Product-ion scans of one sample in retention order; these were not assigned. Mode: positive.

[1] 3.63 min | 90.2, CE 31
61.0	144
62.0	697
72.1	999

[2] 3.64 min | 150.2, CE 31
104.2	56
107.1	557
121.1	179
122.1	182
123.1	994
130.1	102
131.1	791
132.1	999
133.1	343
150.1	183

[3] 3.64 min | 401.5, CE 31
384.3	650
392.7	999

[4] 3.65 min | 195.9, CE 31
163.2	94
164.0	999
177.1	64
178.1	99

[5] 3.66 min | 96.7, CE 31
55.2	902
67.1	209
68.0	68
69.1	794
79.1	999
79.7	53

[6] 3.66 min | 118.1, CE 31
72.1	999

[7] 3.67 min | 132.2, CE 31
86.1	999

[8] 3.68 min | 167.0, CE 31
107.1	62
120.1	586
121.2	189
123.2	73
135.0	999
138.1	89
139.1	96
148.2	64
149.1	487
150.1	334

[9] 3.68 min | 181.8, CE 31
133.2	466
134.1	999
135.1	390
136.1	47
140.2	59
150.1	45

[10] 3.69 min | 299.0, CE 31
150.1	999

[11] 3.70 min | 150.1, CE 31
122.1	107
123.3	89
130.0	156
131.1	999
132.2	994
133.2	142
150.2	222

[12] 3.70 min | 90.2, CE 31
58.4	54
61.3	218
62.0	605
72.1	999

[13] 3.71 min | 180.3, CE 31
119.2	53
121.2	62
132.2	51
133.1	550
134.2	851
135.1	156
161.1	331
162.3	198
163.1	999

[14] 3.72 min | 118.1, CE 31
72.1	999

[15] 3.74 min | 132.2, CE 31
86.1	999

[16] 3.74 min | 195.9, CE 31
164.0	999
167.1	43

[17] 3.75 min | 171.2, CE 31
72.1	112
89.1	999
152.1	75
153.1	56

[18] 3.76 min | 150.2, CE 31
107.2	95
121.0	263
122.1	209
123.2	582
130.2	107
131.1	770
132.1	999
133.1	274
150.1	188

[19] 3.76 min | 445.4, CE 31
251.7	85
273.5	47
295.5	72
428.3	999
436.7	539

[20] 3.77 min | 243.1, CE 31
172.1	999
173.1	129
198.1	831
199.3	169
200.1	872
201.1	97
216.1	167
226.0	318
243.1	149

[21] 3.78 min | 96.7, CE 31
55.1	427
57.0	55
67.2	119
68.2	125
69.1	656
79.2	999
79.9	59
96.8	45

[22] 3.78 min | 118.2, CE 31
72.1	999

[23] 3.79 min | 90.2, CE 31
61.3	123
62.0	545
72.1	999

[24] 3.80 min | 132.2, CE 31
86.1	999

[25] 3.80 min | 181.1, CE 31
133.2	563
134.2	999
135.1	210
149.0	378
162.1	56
163.1	79

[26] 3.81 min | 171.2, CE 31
72.1	114
89.1	999

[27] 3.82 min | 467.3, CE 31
221.1	46
229.5	69
251.6	97
273.5	103
295.5	65
317.5	59
414.6	45
436.7	53
449.7	57
450.3	999
458.7	328

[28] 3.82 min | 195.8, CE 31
134.1	41
135.2	45
150.1	197
151.1	65
163.2	216
164.0	999
167.1	48
177.1	168
178.1	123
179.1	55

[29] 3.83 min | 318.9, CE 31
167.2	104
271.4	43
272.2	280
273.1	59
300.1	999
301.2	102

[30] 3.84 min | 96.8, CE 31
55.2	354
67.2	94
69.1	799
70.2	41
79.1	999
97.2	152

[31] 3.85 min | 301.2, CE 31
133.2	644
134.1	999
271.2	112

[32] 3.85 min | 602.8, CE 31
245.2	73
300.6	234
301.3	968
302.1	999
303.2	696
304.3	67
330.2	97
331.2	93
332.3	72
408.3	69
434.0	201
447.7	69
467.2	89
469.0	93
557.2	166
567.4	65
571.2	130
572.1	163
573.2	83
579.8	71
583.1	169
583.9	159
585.0	292
586.7	87
587.6	86
588.9	110
593.4	135
594.6	82

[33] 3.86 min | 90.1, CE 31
57.1	63
60.8	85
61.4	45
62.0	610
72.2	999

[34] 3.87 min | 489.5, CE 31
221.1	61
229.7	89
251.5	107
273.5	135
295.6	122
317.5	52
436.7	55
458.8	76
472.3	999
480.7	192

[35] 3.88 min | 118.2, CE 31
72.2	999

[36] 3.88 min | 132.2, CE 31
86.1	999

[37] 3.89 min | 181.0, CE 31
133.2	593
134.1	999
135.1	204
148.9	248
162.0	41
163.1	83

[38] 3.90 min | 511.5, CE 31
177.1	60
221.1	78
229.5	108
243.1	45
251.6	185
265.1	42
273.6	181
295.5	153
317.4	79
458.8	135
480.9	122
493.6	61
494.3	999
502.7	84

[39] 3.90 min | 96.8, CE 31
55.1	283
69.2	716
79.1	999
97.1	40

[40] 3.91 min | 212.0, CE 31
70.2	67
105.1	63
109.2	60
123.1	57
133.2	63
141.1	92
149.1	517
150.2	99
151.1	92
153.2	80
155.1	86
165.1	133
166.1	361
167.1	173
169.1	151
170.2	89
175.2	175
176.1	120
177.2	267
179.1	439
180.1	186
181.2	129
183.0	327
184.1	79
185.0	67
193.1	999
194.0	995
195.1	460

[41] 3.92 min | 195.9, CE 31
149.2	48
150.1	210
151.0	40
163.2	312
164.0	999
177.1	122
178.0	86

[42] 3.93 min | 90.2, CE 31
61.0	169
61.9	779
72.1	999
73.1	45

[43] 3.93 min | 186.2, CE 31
55.1	55
83.1	727
84.1	133
110.1	919
111.1	257
112.1	45
123.2	125
125.1	56
126.1	80
129.1	426
130.1	120
138.3	60
139.1	176
140.1	146
141.1	55
143.1	79
149.2	90
151.2	130
153.0	139
154.0	159
155.1	54
157.0	211
158.1	74
167.1	999
168.1	461
169.0	883
170.1	171

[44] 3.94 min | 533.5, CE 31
177.1	61
199.2	43
207.6	58
221.1	94
229.6	137
243.1	51
251.7	217
265.0	60
273.6	210
295.5	163
317.7	80
339.4	43
471.7	51
480.8	150
502.7	125
515.6	57
516.3	999
524.7	51

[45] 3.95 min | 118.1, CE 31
72.1	999

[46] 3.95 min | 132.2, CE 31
86.1	999

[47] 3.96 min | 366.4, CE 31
264.2	92
292.2	46
293.3	67
305.3	50
320.3	999
321.3	220
322.3	75

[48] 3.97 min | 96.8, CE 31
55.1	311
67.2	58
69.1	818
79.1	999

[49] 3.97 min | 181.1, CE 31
133.1	550
134.1	999
135.1	226
149.0	274
162.1	42
163.1	106

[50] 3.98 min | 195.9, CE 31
150.1	57
163.3	218
164.0	999
177.1	76
178.1	51

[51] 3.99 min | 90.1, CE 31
57.2	77
61.2	127
62.0	566
72.1	999

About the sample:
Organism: Rattus norvegicus
Instrument: Thermo Q Exactive Orbitrap
Sample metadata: material: brain tissue; method: positive mode, reversed phase C18-PFP; chromatography: Reversed phase; ACE Excel 2 C18-PFP (100 x 2.1mm, 2um)
Title: Cocaine administration and withdrawal
